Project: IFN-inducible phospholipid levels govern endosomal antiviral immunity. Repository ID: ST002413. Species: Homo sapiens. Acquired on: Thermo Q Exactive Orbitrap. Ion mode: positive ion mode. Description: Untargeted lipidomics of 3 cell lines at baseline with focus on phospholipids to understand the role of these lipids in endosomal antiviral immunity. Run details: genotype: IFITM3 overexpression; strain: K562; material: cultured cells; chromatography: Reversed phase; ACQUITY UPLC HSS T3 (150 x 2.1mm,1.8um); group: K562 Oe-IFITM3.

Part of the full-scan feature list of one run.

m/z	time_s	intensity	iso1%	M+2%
383.2683	777	2.3e4	-	-
612.2623	777	1.1e4	-	-
751.5593	777	1.1e4	-	-
127.1123	777	7.0e3	-	-
159.1572	777	6.2e3	-	-
223.0054	777	6.2e3	-	-
731.3121	777	5.7e3	-	-
132.0966	778	1.0e4	-	-
534.4507	778	6.6e3	-	-
142.1443	779	1.8e4	-	-
422.2061	780	2.9e4	-	-
637.2847	780	1.8e4	-	-
601.2133	780	1.6e4	-	-
301.1577	780	1.5e4	-	-
397.2836	780	1.0e4	-	-
543.2545	780	1.0e4	-	-
549.1721	780	9.0e3	-	-
576.1908	780	8.2e3	-	-
471.1123	780	8.1e3	-	-
181.0281	780	7.2e3	-	-
411.2992	780	7.1e3	-	-
547.1750	780	6.9e3	-	-
603.2098	780	6.7e3	-	-
369.3510	780	6.5e3	-	-
262.2376	780	6.3e3	-	-
368.1682	781	1.6e4	-	-
238.2123	781	1.5e4	-	-
370.1653	781	1.5e4	-	-
257.1275	781	1.4e4	-	-
240.0647	781	9.0e3	-	-
241.1328	781	8.6e3	-	-
548.4662	781	5.8e3	-	-
155.1480	782	5.5e4	-	-
480.1651	782	1.8e4	-	-
722.2609	782	8.3e3	-	-
822.7506	782	7.0e3	-	-
172.9756	782	6.8e3	-	-
214.2165	782	6.4e3	-	-
482.1616	782	5.6e3	-	-
141.1329	784	4.5e4	-	-
386.1350	784	2.9e4	-	-
516.2363	784	1.6e4	-	-
281.2473	784	9.8e3	-	-
491.2135	784	7.9e3	-	-
469.4027	784	6.4e3	-	-
183.1938	784	1.3e4	-	-
397.1843	784	1.2e4	-	-
664.3027	784	1.1e4	-	-
350.0639	784	9.6e3	-	-
272.1852	784	7.4e3	-	-
507.1832	785	1.4e4	-	-
489.2167	785	1.3e4	-	-
574.1943	785	1.3e4	-	-
578.9023	785	1.2e4	-	-
628.2318	785	1.2e4	-	-
331.0562	785	1.2e4	-	-
565.1418	785	1.0e4	-	-
453.1455	785	1.0e4	-	-
197.2106	785	8.6e3	-	-
639.2811	785	7.4e3	-	-
700.5694	785	7.3e3	-	-
253.2312	785	6.5e3	-	-
154.0936	785	6.2e3	-	-
444.3788	785	6.1e3	-	-
395.1874	786	3.6e4	-	-
141.1864	786	1.3e4	-	-
239.2481	786	7.3e3	-	-
492.4039	786	5.7e3	-	-
127.1181	787	2.0e4	-	-
534.4507	787	8.3e3	-	-
226.0227	787	6.1e3	-	-
157.0971	787	6.0e3	-	-
141.1218	789	7.7e3	-	-
169.1086	789	7.1e3	-	-
178.1589	789	5.7e3	-	-
443.3047	789	1.9e4	-	-
359.1161	789	1.8e4	-	-
610.2654	789	1.4e4	-	-
457.3199	789	1.1e4	-	-
280.1622	789	9.6e3	-	-
459.3504	789	7.5e3	-	-
515.4231	789	6.8e3	-	-
137.1074	789	6.5e3	-	-
855.5838	791	6.0e3	-	-
433.0040	791	7.3e3	-	-
183.1492	791	7.1e3	-	-
757.6445	791	6.7e3	-	-
167.0815	791	6.6e3	-	-
207.1379	792	6.9e3	-	-
194.1539	792	6.6e3	-	-
206.9919	792	6.2e3	-	-
395.3116	793	1.9e4	-	-
155.1753	793	1.2e4	-	-
141.1568	793	1.1e4	-	-
450.9360	793	8.6e3	-	-
686.5540	793	7.9e3	-	-
132.1545	793	7.5e3	-	-
141.1497	793	6.5e3	-	-
355.6883	793	6.0e3	-	-
257.2667	793	5.9e3	-	-
